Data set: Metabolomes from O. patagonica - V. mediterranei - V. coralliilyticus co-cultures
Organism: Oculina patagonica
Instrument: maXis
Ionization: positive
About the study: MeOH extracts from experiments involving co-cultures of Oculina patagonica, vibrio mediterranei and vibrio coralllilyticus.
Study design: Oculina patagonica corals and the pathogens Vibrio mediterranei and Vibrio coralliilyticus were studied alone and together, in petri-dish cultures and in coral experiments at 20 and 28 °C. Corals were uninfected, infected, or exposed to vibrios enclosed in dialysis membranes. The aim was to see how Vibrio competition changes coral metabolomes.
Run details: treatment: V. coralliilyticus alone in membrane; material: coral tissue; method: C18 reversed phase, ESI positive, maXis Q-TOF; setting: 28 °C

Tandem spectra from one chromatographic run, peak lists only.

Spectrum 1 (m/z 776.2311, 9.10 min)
111.0447 / 0.085
147.0676 / 0.094
149.0441 / 0.155
167.0553 / 0.110
223.0635 / 0.305
225.0358 / 0.077
267.0032 / 0.129
281.0502 / 0.341
285.0082 / 0.306
287.0278 / 0.083
297.0884 / 0.074
299.0616 / 0.347
341.0193 / 0.173
342.0223 / 0.076
343.0160 / 0.088
344.9733 / 0.093
351.3002 / 0.076
355.0703 / 1.000
356.0688 / 0.260
359.0322 / 0.303
360.0339 / 0.197
371.1025 / 0.648
377.3141 / 0.081
412.2112 / 0.067
415.0311 / 0.101
420.2223 / 0.095
429.1019 / 0.215
430.0885 / 0.074

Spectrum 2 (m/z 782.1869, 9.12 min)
132.0995 / 0.118
178.0537 / 0.147
184.0712 / 0.413
208.9283 / 0.113
224.0616 / 0.103
226.0592 / 0.150
229.1009 / 0.120
230.0931 / 0.172
263.0969 / 0.111
266.9918 / 0.153
268.9821 / 0.130
281.0481 / 0.175
281.0760 / 0.135
285.0120 / 0.142
342.7721 / 0.150
357.0635 / 0.258
358.0636 / 0.110
359.0289 / 0.280
361.0295 / 0.115
429.0844 / 0.116
431.0300 / 0.158
434.0916 / 0.126
502.8041 / 0.105
512.1158 / 0.140
580.5206 / 0.101
656.5532 / 0.101
764.5656 / 0.177
782.1935 / 1.000

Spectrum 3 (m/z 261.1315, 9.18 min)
184.0993 / 0.086
204.1175 / 0.125
245.2201 / 0.090
261.1315 / 1.000

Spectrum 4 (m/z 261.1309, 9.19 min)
109.1014 / 0.081
128.0620 / 0.140
191.1426 / 0.064
201.1023 / 0.062
219.1771 / 0.066
244.1454 / 0.070
259.1075 / 0.055
261.1309 / 1.000

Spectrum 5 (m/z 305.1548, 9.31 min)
133.0276 / 0.088
136.1169 / 0.086
140.0583 / 0.119
193.9043 / 0.052
205.0400 / 0.065
249.1118 / 0.086
303.1470 / 0.099
305.1563 / 1.000

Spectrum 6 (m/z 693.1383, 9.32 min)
691.1405 / 1.000
693.1370 / 0.475

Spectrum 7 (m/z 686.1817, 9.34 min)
126.0229 / 0.133
207.0309 / 0.286
223.0660 / 1.000
224.0668 / 0.175
225.0404 / 0.363
226.0432 / 0.084
227.0212 / 0.117
266.9977 / 0.234
281.0492 / 0.417
285.0105 / 0.287
286.0130 / 0.118
295.1069 / 0.065
297.0862 / 0.114
299.0624 / 0.619
300.0647 / 0.345
301.0580 / 0.141
341.0226 / 0.096
355.0689 / 0.908
356.0736 / 0.267
357.0699 / 0.125
358.0635 / 0.089
359.0229 / 0.181
361.0289 / 0.070
371.0993 / 0.197
373.0911 / 0.089
429.0940 / 0.265
431.1109 / 0.064
547.4775 / 0.071

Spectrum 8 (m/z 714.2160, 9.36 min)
147.1463 / 0.142
148.0039 / 1.000
172.1050 / 0.167
181.0826 / 0.224
184.0739 / 0.218
214.0074 / 0.146
237.0779 / 0.155
297.0738 / 0.146
299.0713 / 0.188
312.0974 / 0.138
341.0234 / 0.193
341.0584 / 0.205
344.1986 / 0.153
355.0712 / 0.184
356.0799 / 0.220
359.0318 / 0.333
360.0271 / 0.157
384.2260 / 0.144
406.2006 / 0.176
409.1237 / 0.146
429.0756 / 0.193
430.0789 / 0.157
432.2114 / 0.278
489.2372 / 0.142
547.2171 / 0.144
618.5062 / 0.161
620.2481 / 0.140
692.9760 / 0.146

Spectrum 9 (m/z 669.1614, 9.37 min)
126.0208 / 0.145
162.0161 / 0.334
208.0323 / 0.156
224.0632 / 0.260
225.0419 / 0.261
251.2477 / 0.142
281.0506 / 0.266
285.0124 / 0.156
297.2483 / 0.147
299.0605 / 0.453
300.0553 / 0.189
341.0286 / 0.263
349.2727 / 0.206
355.0695 / 1.000
355.1235 / 0.147
356.0737 / 0.567
356.1422 / 0.157
357.0707 / 0.180
359.0029 / 0.228
359.0229 / 0.192
371.0950 / 0.249
384.2252 / 0.197
388.2416 / 0.144
410.2108 / 0.170
413.2932 / 0.138
414.2363 / 0.177
501.1225 / 0.135
622.0305 / 0.291

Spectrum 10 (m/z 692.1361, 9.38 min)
107.0849 / 0.176
125.0855 / 0.235
126.0206 / 0.250
128.0159 / 0.253
148.0075 / 0.464
150.0954 / 0.280
190.9035 / 0.768
191.9093 / 0.315
197.1292 / 0.193
199.1577 / 0.196
207.2160 / 0.211
277.1523 / 0.196
280.2612 / 0.193
283.0327 / 0.185
285.2175 / 0.425
301.0615 / 0.289
357.0654 / 0.223
362.2391 / 0.458
371.1749 / 0.274
388.2386 / 0.256
395.1380 / 0.223
397.2581 / 0.217
406.2523 / 0.193
410.2423 / 0.301
435.8268 / 0.193
464.8483 / 0.262
690.4768 / 0.283
692.1452 / 1.000

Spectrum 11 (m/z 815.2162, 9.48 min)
97.1047 / 0.141
119.0886 / 0.113
149.0460 / 0.101
167.0575 / 0.317
207.0351 / 0.090
217.1042 / 0.109
221.0589 / 0.086
221.0837 / 0.129
225.0406 / 0.262
239.0950 / 0.292
240.0962 / 0.252
267.0037 / 0.235
281.0550 / 0.228
284.8306 / 0.087
285.0114 / 0.259
299.0607 / 0.536
300.0560 / 0.284
311.1219 / 0.086
327.0163 / 0.084
341.0181 / 0.094
344.9777 / 0.116
355.0677 / 1.000
356.0406 / 0.087
356.0738 / 0.241
357.0702 / 0.100
359.0297 / 0.248
415.0518 / 0.115
419.0015 / 0.107

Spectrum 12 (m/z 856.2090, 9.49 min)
173.0795 / 0.071
223.0578 / 0.118
225.0467 / 0.086
225.0654 / 0.075
267.9930 / 0.080
281.0503 / 0.145
282.0535 / 0.079
285.0086 / 0.188
286.0112 / 0.130
287.0055 / 0.103
299.0710 / 0.179
301.0522 / 0.139
355.0763 / 0.240
356.0679 / 0.420
357.0722 / 0.311
358.0674 / 0.157
360.0404 / 0.109
360.9987 / 0.145
361.0349 / 0.157
363.0432 / 0.086
371.1228 / 0.078
374.1051 / 0.105
376.1118 / 0.078
407.1566 / 0.077
417.0455 / 0.098
431.0920 / 0.159
447.0972 / 0.093
856.2184 / 1.000
